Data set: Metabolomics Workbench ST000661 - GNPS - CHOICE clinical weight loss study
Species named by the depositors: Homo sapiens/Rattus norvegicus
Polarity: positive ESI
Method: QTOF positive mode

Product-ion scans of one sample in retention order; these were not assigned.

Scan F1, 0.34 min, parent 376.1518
(376.152,0.34),(359.124,1.00),(341.110,0.06),(315.135,0.48),(299.103,0.14),(273.122,0.08),(270.113,0.06),(255.111,0.05),(253.099,0.06),(252.101,0.11)

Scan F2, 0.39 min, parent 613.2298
(613.233,1.00),(530.984,0.40),(448.978,0.58),(367.065,0.16),(325.121,0.18),(284.995,0.14),(284.971,0.60),(268.995,0.23),(202.968,0.27),(186.993,0.12)

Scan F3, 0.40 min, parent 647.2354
(629.229,1.00),(548.956,0.26),(529.212,0.27),(482.929,0.27),(466.954,0.30),(424.152,0.26),(302.947,0.31),(299.137,0.27),(260.925,0.25),(205.096,0.27)

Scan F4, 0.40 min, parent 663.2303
(663.234,1.00),(580.927,0.44),(564.922,0.40),(563.211,0.31),(545.212,0.66),(503.194,0.52),(482.946,0.34),(445.190,0.33),(318.917,0.47),(138.941,0.31)

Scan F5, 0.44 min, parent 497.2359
(497.236,1.00),(414.901,0.10),(398.925,0.25),(332.918,0.02),(332.896,0.19),(316.921,0.78),(300.948,0.21),(234.916,0.37),(218.943,0.56),(136.940,0.88)

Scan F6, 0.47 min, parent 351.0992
(351.104,1.00),(333.159,0.11),(252.920,0.21),(212.848,0.07),(197.079,0.12),(157.081,0.11),(94.935,0.04)

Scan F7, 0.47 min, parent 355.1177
(355.116,1.00),(338.093,0.36),(309.008,0.12),(294.987,0.12),(294.931,0.16),(272.949,0.13),(265.013,0.08),(247.115,0.04),(247.091,0.12),(160.059,0.09)

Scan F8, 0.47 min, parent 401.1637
(401.161,1.00),(345.024,0.17),(341.091,0.19),(341.040,0.08),(271.103,0.14),(218.948,0.11),(176.872,0.08),(160.902,0.21),(136.939,0.07),(119.047,0.11)

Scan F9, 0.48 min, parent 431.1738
(372.052,0.06),(356.086,0.06),(265.059,0.11),(237.081,1.00),(195.045,0.28),(176.877,0.18),(136.944,0.35),(116.967,0.36)

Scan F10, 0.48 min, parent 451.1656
(451.165,1.00),(434.207,0.67),(433.172,0.17),(433.152,0.19),(395.107,0.52),(352.952,0.40),(331.135,0.13),(270.952,0.12),(231.092,0.11),(155.068,0.11)

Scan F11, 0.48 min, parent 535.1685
(535.167,1.00),(517.109,0.19),(471.109,0.04),(348.991,0.02),(302.986,0.11),(188.077,0.06)

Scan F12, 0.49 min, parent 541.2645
(541.266,1.00),(497.075,0.05),(481.185,0.02),(437.942,0.02),(301.041,0.02),(195.037,0.06)

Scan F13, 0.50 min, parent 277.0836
(277.082,1.00),(217.013,0.04),(193.064,0.01)

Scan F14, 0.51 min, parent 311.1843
(311.183,0.24),(293.218,0.11),(293.179,0.07),(275.191,0.08),(251.127,0.40),(237.110,0.09),(232.980,0.12),(209.120,1.00),(153.056,0.07),(148.890,0.10)

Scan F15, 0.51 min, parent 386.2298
(323.257,0.22),(323.200,1.00),(263.164,0.08),(173.136,0.20),(131.085,0.11)

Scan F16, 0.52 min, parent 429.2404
(429.242,1.00),(371.087,0.05),(371.067,0.05),(371.048,0.23),(331.043,0.18),(235.067,0.11),(232.987,0.06),(209.117,0.06),(195.034,0.16),(116.971,0.07)

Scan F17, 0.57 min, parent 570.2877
(570.288,0.63),(195.036,1.00),(134.979,0.02),(116.969,0.13)

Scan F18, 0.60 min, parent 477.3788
(477.376,1.00),(475.845,0.12),(417.152,0.04),(377.261,0.07),(376.257,0.36),(271.208,0.04),(195.036,0.05),(102.128,0.32),(102.091,0.03),(101.079,0.05)

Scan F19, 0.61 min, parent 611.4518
(611.451,1.00),(551.294,0.01),(551.201,0.03),(376.258,0.57),(236.171,0.02),(219.174,0.31)

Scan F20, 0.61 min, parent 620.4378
(620.437,0.30),(602.423,0.07),(602.234,0.13),(585.354,0.05),(576.191,0.06),(562.224,0.06),(376.259,0.05),(245.231,0.05),(245.184,1.00),(244.225,0.19)

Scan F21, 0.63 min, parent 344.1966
(344.199,0.40),(327.074,0.17),(286.142,0.67),(285.206,0.75),(251.030,0.21),(201.055,0.28),(183.171,0.11),(135.044,0.11),(85.030,1.00),(59.063,0.96)

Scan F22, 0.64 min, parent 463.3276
(463.326,0.94),(446.301,0.07),(445.350,0.07),(445.320,0.13),(427.332,0.13),(376.260,1.00),(341.010,0.06),(292.204,0.07),(195.038,0.10),(88.077,0.06)

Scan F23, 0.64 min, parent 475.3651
(475.361,1.00),(458.343,0.02),(457.333,0.02),(433.214,0.04),(415.284,0.06),(415.211,0.22),(414.206,0.03),(376.259,0.60),(307.188,0.03),(100.114,0.04)

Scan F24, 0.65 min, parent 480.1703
(480.168,0.03),(415.207,0.04),(299.136,0.02),(287.136,0.02),(286.142,0.16),(201.049,0.05),(195.036,1.00),(134.977,0.08),(116.968,0.21)

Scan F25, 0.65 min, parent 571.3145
(377.259,0.02),(286.143,0.05),(196.039,0.29),(195.036,1.00),(134.979,0.03),(116.968,0.15)

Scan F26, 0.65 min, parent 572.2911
(572.293,1.00),(570.512,0.02),(287.149,0.07),(286.137,0.07),(197.042,0.12),(196.038,0.34),(195.036,0.66),(134.980,0.03),(117.970,0.02),(116.968,0.12)

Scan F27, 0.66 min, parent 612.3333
(612.333,0.37),(594.246,0.05),(566.175,0.03),(552.161,0.04),(418.211,0.07),(398.236,0.04),(237.133,0.04),(237.082,1.00),(195.036,0.37),(116.968,0.04)

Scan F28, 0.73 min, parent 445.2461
(445.247,1.00),(427.312,0.01),(427.280,0.03),(399.289,0.01),(271.205,0.10),(253.194,0.04),(159.117,0.02),(121.103,0.01),(59.089,0.01),(59.064,0.33)

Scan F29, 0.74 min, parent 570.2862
(570.287,0.85),(376.258,0.03),(195.036,1.00),(134.978,0.02),(116.968,0.13)

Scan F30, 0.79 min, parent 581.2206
(581.224,0.76),(537.245,0.04),(295.107,0.05),(253.097,0.02),(195.036,1.00),(116.968,0.10)

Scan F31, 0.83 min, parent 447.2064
(447.205,1.00),(429.895,0.30),(391.144,0.08),(353.189,0.21),(319.926,0.11),(318.923,0.06),(297.125,0.07),(208.952,0.07),(165.030,0.11),(98.986,0.08)

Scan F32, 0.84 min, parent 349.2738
(349.270,0.87),(331.266,1.00),(331.058,0.20),(313.273,0.19),(285.258,0.25),(265.166,0.24),(195.033,0.05),(159.081,0.18),(151.145,0.18),(146.878,0.33)

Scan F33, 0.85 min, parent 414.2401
(414.240,1.00),(396.216,0.15),(379.224,0.04),(369.183,0.24),(313.127,0.24),(313.115,0.07),(294.007,0.02),(263.157,0.02),(193.194,0.03)

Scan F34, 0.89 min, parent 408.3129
(408.313,0.83),(391.279,1.00),(373.273,0.86),(355.267,0.84),(352.098,0.27),(345.280,0.43),(331.264,0.76),(329.244,0.53),(327.267,0.50),(201.162,0.27)

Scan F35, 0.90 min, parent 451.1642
(451.166,1.00),(433.891,0.11),(433.155,0.16),(395.103,0.38),(387.193,0.11),(377.096,0.13),(331.132,0.37),(227.045,0.05),(175.016,0.10),(165.030,0.06)

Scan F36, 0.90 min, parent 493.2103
(493.215,0.69),(451.165,1.00),(433.157,0.29),(432.887,0.27),(395.103,0.61),(387.208,0.07),(387.190,0.12),(377.088,0.30),(331.131,0.43),(175.013,0.15)

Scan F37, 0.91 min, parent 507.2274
(507.222,0.12),(451.163,1.00),(395.098,0.13),(377.087,0.13),(339.044,0.04),(331.143,0.05),(331.129,0.23),(195.037,0.18),(175.012,0.05)

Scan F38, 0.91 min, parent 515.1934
(515.189,1.00),(473.148,0.85),(455.144,0.04),(409.179,0.32)

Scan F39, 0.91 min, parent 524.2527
(524.251,0.11),(507.220,0.04),(451.164,1.00),(433.152,0.08),(395.101,0.19),(387.193,0.08),(377.089,0.06),(331.130,0.10),(275.072,0.02)

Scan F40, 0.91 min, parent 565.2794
(565.280,0.58),(509.216,0.08),(371.054,1.00),(329.008,0.18),(310.998,0.06),(268.946,0.02),(195.036,0.33),(116.968,0.05),(59.065,0.05)

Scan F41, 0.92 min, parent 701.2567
(701.255,1.00),(645.235,0.02),(645.192,0.19),(597.190,0.02),(451.165,0.10),(195.036,0.73),(116.968,0.07)

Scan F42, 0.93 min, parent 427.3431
(409.322,0.41),(391.321,1.00),(373.308,0.47),(363.325,0.31),(307.198,0.11),(59.076,0.16),(59.065,0.77)

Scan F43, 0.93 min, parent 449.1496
(449.148,0.88),(431.888,0.13),(431.012,0.07),(407.040,0.05),(393.085,1.00),(337.024,0.68),(260.987,0.05),(255.004,0.04),(239.044,0.04),(208.951,0.06)

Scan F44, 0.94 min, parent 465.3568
(465.354,1.00),(447.342,0.54),(429.334,0.47),(411.332,0.20),(405.339,0.26),(405.157,0.65),(354.187,0.12),(349.095,0.53),(175.021,0.12),(59.065,0.15)

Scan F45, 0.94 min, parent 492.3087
(492.313,1.00),(474.364,0.04),(474.309,0.20),(390.976,0.21),(258.114,0.04),(184.090,0.07),(184.073,0.40),(116.968,0.01),(104.110,0.14),(86.099,0.03)

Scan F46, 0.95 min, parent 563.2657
(563.260,1.00),(545.216,0.03),(503.310,0.07),(503.207,0.06),(503.121,0.04),(369.033,0.15),(195.035,0.28),(159.013,0.02),(116.965,0.04),(59.064,0.22)

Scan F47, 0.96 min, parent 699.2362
(699.242,0.91),(505.346,0.05),(195.036,1.00),(134.978,0.02),(116.966,0.06)

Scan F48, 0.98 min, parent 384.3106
(384.314,1.00),(367.294,0.09),(367.253,0.02),(367.220,0.04),(349.270,0.17),(331.261,0.30),(313.248,0.03),(173.140,0.02),(133.100,0.03),(85.029,0.03)

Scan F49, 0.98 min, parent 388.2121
(371.210,0.21),(371.196,0.54),(343.145,0.08),(315.156,0.07),(315.136,1.00),(259.075,0.07),(195.027,0.12),(194.052,0.08),(175.013,0.27),(163.075,0.08)

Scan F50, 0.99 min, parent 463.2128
(463.216,1.00),(359.034,0.04),(195.061,0.10),(195.037,0.26),(59.063,0.42)

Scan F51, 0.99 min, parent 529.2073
(529.212,0.36),(473.192,0.07),(473.149,1.00),(409.180,0.05),(307.200,0.02),(307.185,0.02)

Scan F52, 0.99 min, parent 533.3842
(533.384,1.00),(487.199,0.03),(479.366,0.03),(477.182,0.16),(381.283,0.04),(195.035,0.08)

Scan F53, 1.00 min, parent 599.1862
(599.187,0.28),(195.061,0.12),(195.036,1.00),(184.082,0.06),(184.069,0.02),(116.969,0.08)

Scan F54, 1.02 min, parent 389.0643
(389.065,0.05),(371.054,0.17),(195.036,1.00),(152.988,0.02),(134.979,0.05),(116.969,0.35)

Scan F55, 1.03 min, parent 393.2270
(393.230,0.07),(376.260,1.00),(375.291,0.06),(357.275,0.08),(302.181,0.05),(292.197,0.06),(217.019,0.04),(209.124,0.05),(195.036,0.05),(149.024,0.28)

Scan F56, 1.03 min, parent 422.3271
(422.325,1.00),(405.302,0.03),(405.158,0.15),(377.259,0.08),(358.322,0.03),(349.095,0.23),(315.030,0.03),(293.029,0.06),(85.039,0.03),(85.027,0.03)

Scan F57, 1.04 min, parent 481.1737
(481.172,1.00),(425.118,0.58),(420.981,0.05),(313.117,0.04),(195.044,0.20),(175.014,0.03),(165.029,0.08),(113.004,0.04)

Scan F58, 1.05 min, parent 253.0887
(253.092,0.08),(195.036,1.00),(152.989,0.03),(134.980,0.06),(116.968,0.94),(114.953,0.04),(88.937,0.04),(59.064,0.46)

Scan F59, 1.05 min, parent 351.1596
(351.159,0.44),(277.085,1.00),(259.075,0.15),(249.046,0.08),(233.060,0.15),(231.081,0.09),(203.083,0.06),(202.077,0.09),(193.063,0.62),(133.027,0.06)

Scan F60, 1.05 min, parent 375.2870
(375.283,0.59),(357.281,0.29),(334.025,0.19),(314.988,1.00),(293.008,0.20),(292.981,0.18),(232.979,0.40),(185.127,0.19),(116.970,0.08),(85.048,0.17)

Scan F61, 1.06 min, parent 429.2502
(429.253,0.73),(371.081,0.17),(371.054,1.00),(329.007,0.21),(235.072,0.47),(195.038,0.43),(193.022,0.18),(157.002,0.19),(116.969,0.14),(59.067,0.27)

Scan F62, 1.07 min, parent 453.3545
(453.350,1.00),(435.355,0.23),(417.342,0.15),(417.327,0.23),(399.331,0.28),(393.195,0.55),(389.344,0.60),(311.180,0.20),(259.063,0.36),(217.013,0.53)

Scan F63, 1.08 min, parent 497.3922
(461.355,0.95),(435.161,0.31),(337.097,0.54),(293.009,0.13),(267.151,0.36),(186.074,0.40),(185.076,0.40),(184.072,1.00),(180.096,0.40),(59.066,0.87)

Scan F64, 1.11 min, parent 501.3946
(483.388,0.87),(483.378,0.35),(483.301,0.46),(483.266,0.46),(465.369,0.34),(445.144,1.00),(442.244,0.33),(360.263,0.40),(219.176,0.23),(195.035,0.59)

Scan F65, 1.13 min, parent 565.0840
(565.081,0.08),(371.054,1.00),(353.044,0.04),(329.006,0.15),(310.996,0.06),(268.951,0.04),(195.035,0.25),(116.968,0.03)

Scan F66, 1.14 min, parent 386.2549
(386.253,0.57),(351.217,0.26),(327.247,0.36),(323.222,0.26),(281.174,1.00),(266.154,0.28),(253.116,0.29),(225.111,0.38),(165.090,0.28),(85.031,0.27)

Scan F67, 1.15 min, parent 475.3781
(475.373,1.00),(457.363,0.35),(415.355,0.31),(281.197,0.17),(281.157,0.13),(201.163,0.09),(197.041,0.13),(196.038,0.39),(195.035,0.52),(116.968,0.25)

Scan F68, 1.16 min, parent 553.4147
(535.406,0.09),(535.391,0.08),(517.342,0.11),(500.377,0.07),(495.328,1.00),(494.326,0.13),(477.320,0.13),(476.312,0.04),(184.072,0.11),(104.112,0.07)

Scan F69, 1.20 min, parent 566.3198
(566.318,1.00),(507.247,0.32),(383.254,0.08),(372.058,0.12),(371.054,0.06),(361.272,0.05),(330.004,0.02),(195.038,0.05),(184.074,0.03),(146.981,0.07)

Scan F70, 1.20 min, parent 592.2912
(592.290,1.00),(575.244,0.02),(533.256,0.14),(532.261,0.12),(531.237,0.02),(476.242,0.04),(429.172,0.06),(398.241,0.02),(369.075,0.02),(104.108,0.05)

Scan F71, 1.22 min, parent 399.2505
(399.248,1.00),(338.979,0.20),(338.958,0.25),(299.163,0.96),(256.964,0.14),(225.088,0.12),(199.073,0.44),(195.079,0.10),(101.097,0.14),(85.031,0.31)

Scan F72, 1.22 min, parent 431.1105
(431.113,0.03),(253.193,0.06),(237.083,1.00),(195.036,0.68),(134.980,0.06),(116.968,0.18)

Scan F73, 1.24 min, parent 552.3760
(552.381,0.15),(535.397,0.02),(494.324,1.00),(492.310,0.02),(476.312,0.06),(184.072,0.13),(104.108,0.05)

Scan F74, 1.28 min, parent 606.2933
(606.294,1.00),(550.256,0.11),(548.347,0.04),(547.219,0.22),(367.195,0.12),(367.170,0.02),(288.247,0.03),(184.077,0.04),(162.959,0.02),(104.109,0.05)

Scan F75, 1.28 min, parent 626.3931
(626.392,0.05),(568.339,1.00),(566.555,0.02),(550.328,0.05),(184.073,0.11),(104.107,0.03)

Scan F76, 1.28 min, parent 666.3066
(666.308,1.00),(606.313,0.03),(606.285,0.27),(550.272,0.09),(550.249,0.02),(547.205,0.06),(503.189,0.10),(423.221,0.03),(367.195,0.08),(104.110,0.05)

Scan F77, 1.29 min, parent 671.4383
(671.439,1.00),(653.301,0.09),(611.279,0.10),(527.322,0.07),(477.368,0.03),(367.194,0.01),(104.107,0.15),(60.084,0.01)

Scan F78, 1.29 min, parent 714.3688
(714.369,0.13),(520.339,1.00),(502.329,0.05),(184.073,0.11)

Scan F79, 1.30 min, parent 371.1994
(371.198,1.00),(329.009,0.19),(310.994,0.07),(267.000,0.07),(215.083,0.12),(195.036,0.38),(184.858,0.08),(159.021,0.28),(147.119,0.05),(116.968,0.20)

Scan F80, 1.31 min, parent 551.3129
(551.313,1.00),(549.569,0.03),(526.330,0.09),(526.264,0.04),(521.778,0.06),(502.331,0.07),(492.272,0.03),(455.189,0.04),(343.193,0.05),(104.109,0.10)

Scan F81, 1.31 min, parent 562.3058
(562.305,1.00),(544.341,0.08),(544.305,0.16),(488.288,0.06),(488.264,0.09),(452.165,0.18),(427.245,0.05),(396.104,0.07),(343.195,0.11),(104.108,0.08)

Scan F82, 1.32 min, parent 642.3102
(642.308,1.00),(582.288,0.38),(526.262,0.09),(523.216,0.06),(479.182,0.04),(467.181,0.02),(463.197,0.02),(343.194,0.18),(296.055,0.02),(104.108,0.05)

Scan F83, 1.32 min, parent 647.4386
(647.440,1.00),(645.376,0.02),(629.289,0.03),(587.276,0.03),(586.199,0.01),(558.338,0.02),(550.302,0.01),(104.108,0.16)

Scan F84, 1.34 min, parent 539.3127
(539.314,1.00),(509.778,0.07),(502.329,0.18),(499.216,0.06),(455.185,0.11),(337.268,0.04),(319.195,0.07),(184.074,0.32),(125.001,0.11),(104.108,0.15)

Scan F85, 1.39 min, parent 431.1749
(431.176,1.00),(375.112,0.17),(335.177,0.07),(319.048,0.06),(279.114,0.05),(243.018,0.05),(237.083,0.38),(223.051,0.10),(195.036,0.25),(116.968,0.08)

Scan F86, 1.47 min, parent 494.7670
(477.362,0.18),(440.380,0.23),(434.376,0.23),(300.307,0.29),(300.291,1.00),(184.073,0.22),(100.075,0.06)

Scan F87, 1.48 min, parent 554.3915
(554.394,0.11),(496.340,1.00),(478.332,0.05),(184.073,0.60)

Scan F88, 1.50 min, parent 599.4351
(599.438,1.00),(597.554,0.03),(558.372,0.02),(558.252,0.03),(515.309,0.03),(405.301,0.02),(195.038,0.01),(185.082,0.02),(184.073,0.03),(104.108,0.18)

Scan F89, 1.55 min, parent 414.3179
(397.318,0.19),(397.296,1.00),(384.130,0.42),(291.240,0.22),(271.156,0.93),(183.097,0.15),(165.089,0.16),(121.066,0.29),(89.063,0.08),(71.088,0.08)

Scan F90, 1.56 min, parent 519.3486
(501.395,0.04),(460.252,1.00),(459.245,0.17),(314.278,0.07),(313.279,0.08),(184.074,0.24),(166.061,0.03),(146.982,0.07),(125.000,0.06),(104.108,0.13)

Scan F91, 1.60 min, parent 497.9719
(480.336,0.05),(479.332,0.49),(420.257,0.04),(314.276,0.08),(185.076,0.32),(184.073,1.00),(125.000,0.10),(105.111,0.07),(104.108,0.21),(86.098,0.06)

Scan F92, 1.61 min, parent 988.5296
(988.540,0.69),(927.505,0.89),(776.034,0.12),(518.347,0.20),(518.315,1.00),(496.346,0.75),(459.250,0.38),(186.079,0.12),(185.080,0.24),(104.113,0.22)

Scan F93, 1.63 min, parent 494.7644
(478.330,1.00),(476.381,0.23),(431.178,0.67),(300.293,0.09),(184.072,0.66)

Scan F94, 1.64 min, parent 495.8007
(478.330,0.78),(419.260,0.02),(329.245,0.04),(313.277,0.12),(258.114,0.04),(184.073,1.00),(104.127,0.04),(104.107,0.06)

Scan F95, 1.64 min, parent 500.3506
(500.348,1.00),(482.342,0.08),(188.082,0.08),(187.082,0.11),(186.073,0.17),(185.084,0.08),(184.091,0.04),(184.072,0.09),(166.067,0.04),(105.113,0.04)

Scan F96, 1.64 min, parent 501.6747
(465.366,0.94),(442.270,1.00),(186.076,0.43),(185.078,0.22),(163.149,0.10),(105.120,0.33),(57.075,0.06)

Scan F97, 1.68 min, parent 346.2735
(346.274,1.00),(302.033,0.76),(284.030,0.28),(212.033,0.72),(141.001,0.19),(124.967,0.37),(115.120,0.35),(99.094,0.16),(72.081,0.15),(60.090,0.17)

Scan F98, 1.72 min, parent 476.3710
(476.377,1.00),(459.291,0.13),(433.258,0.06),(433.232,0.59),(415.211,0.09),(313.272,0.06),(85.027,0.02)

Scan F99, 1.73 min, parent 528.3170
(528.321,1.00),(504.337,0.07),(498.785,0.05),(478.332,0.13),(469.288,0.54),(425.263,0.10),(345.297,0.04),(339.290,0.06),(162.947,0.04),(104.108,0.14)

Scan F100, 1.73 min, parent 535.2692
(535.272,1.00),(533.651,0.04),(504.332,0.05),(476.234,0.03),(476.204,0.04),(435.156,0.10),(195.038,0.04),(104.111,0.06),(59.079,0.05),(59.064,0.18)

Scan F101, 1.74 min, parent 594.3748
(594.368,1.00),(592.479,0.01),(535.279,0.19),(534.284,0.09),(478.260,0.04),(475.212,0.03),(431.188,0.05),(295.201,0.02),(184.073,0.25),(104.109,0.04)

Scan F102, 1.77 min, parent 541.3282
(541.329,1.00),(539.607,0.03),(511.785,0.02),(504.340,0.13),(457.204,0.07),(339.282,0.02),(240.100,0.02),(162.946,0.02),(104.109,0.10),(86.098,0.02)

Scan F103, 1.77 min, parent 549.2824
(549.288,1.00),(490.237,0.03),(485.286,0.03),(485.264,0.09),(485.243,0.04),(339.287,0.05),(184.074,0.08),(59.081,0.03),(59.074,0.02),(59.064,0.11)

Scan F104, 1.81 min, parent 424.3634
(407.335,1.00),(389.305,0.13),(388.331,0.09),(323.224,0.08),(323.187,0.13),(304.216,0.10),(239.148,0.14),(177.111,0.08),(149.023,0.08),(89.062,0.10)

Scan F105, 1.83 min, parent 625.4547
(625.453,1.00),(528.318,0.01),(487.161,0.01),(431.309,0.02),(343.193,0.01),(237.086,0.01),(217.016,0.01),(185.076,0.02),(184.072,0.09),(104.109,0.17)

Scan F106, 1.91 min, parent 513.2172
(513.220,0.72),(457.152,1.00),(455.711,0.07),(319.194,0.09),(250.988,0.05),(232.981,0.08),(186.091,0.03),(185.077,0.04),(184.074,0.03),(125.001,0.03)

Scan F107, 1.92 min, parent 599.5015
(539.346,0.06),(526.307,0.05),(470.226,0.19),(337.206,0.15),(319.196,1.00),(219.173,0.08),(185.076,0.04),(184.074,0.07),(104.113,0.10),(59.065,0.08)

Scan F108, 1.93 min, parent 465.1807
(465.182,1.00),(447.169,0.05),(409.117,0.10),(259.011,0.17),(223.171,0.07),(213.052,0.52),(195.042,0.10),(147.021,0.06),(129.011,0.05),(113.000,0.12)

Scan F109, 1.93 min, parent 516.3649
(516.363,1.00),(457.288,0.48),(414.949,0.01),(413.296,0.02),(413.263,0.10),(327.287,0.08),(161.020,0.03),(131.009,0.01),(104.106,0.06)

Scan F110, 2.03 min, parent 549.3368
(531.374,0.02),(490.244,0.02),(489.216,1.00),(434.161,0.05),(433.154,0.35),(377.091,0.85),(321.029,0.31),(184.074,0.04),(147.020,0.08),(59.065,0.03)

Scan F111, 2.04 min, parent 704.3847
(704.384,0.19),(644.271,0.02),(510.355,1.00),(492.360,0.04),(492.337,0.04),(184.074,0.15),(104.109,0.03)

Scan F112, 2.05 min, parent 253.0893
(253.088,0.08),(195.036,1.00),(152.988,0.03),(134.980,0.06),(116.968,0.80),(114.952,0.04),(59.064,0.42)

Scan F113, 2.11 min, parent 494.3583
(494.360,1.00),(434.158,0.72),(433.154,0.12),(378.096,0.26),(377.087,0.11),(336.181,0.08),(322.031,0.11),(321.032,0.09),(280.120,0.08),(272.208,0.07)

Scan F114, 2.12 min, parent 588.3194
(588.319,1.00),(547.268,0.04),(532.151,0.05),(532.121,0.08),(433.153,0.34),(394.074,0.08),(377.096,0.09),(195.045,0.04),(195.035,0.07),(100.114,0.14)

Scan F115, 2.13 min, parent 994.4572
(994.464,0.14),(977.443,0.03),(977.419,0.10),(934.198,0.02),(865.294,0.13),(506.241,0.37),(489.216,1.00),(433.152,0.29),(377.092,0.16),(321.029,0.06)

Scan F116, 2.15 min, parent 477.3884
(477.389,1.00),(459.418,0.58),(441.373,0.26),(417.339,0.07),(417.152,0.49),(343.258,0.07),(241.193,0.06),(195.030,0.13),(177.025,0.10),(116.969,0.06)

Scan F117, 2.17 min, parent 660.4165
(660.425,1.00),(619.328,0.01),(600.339,0.02),(600.296,0.18),(600.246,0.03),(528.212,0.02),(506.292,0.03),(319.991,0.02),(184.073,0.24),(104.107,0.03)

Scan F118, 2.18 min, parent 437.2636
(437.268,0.13),(396.276,0.12),(377.198,0.32),(355.219,0.15),(355.204,0.05),(336.215,0.14),(313.212,0.08),(295.193,1.00),(243.090,0.07),(59.066,0.04)
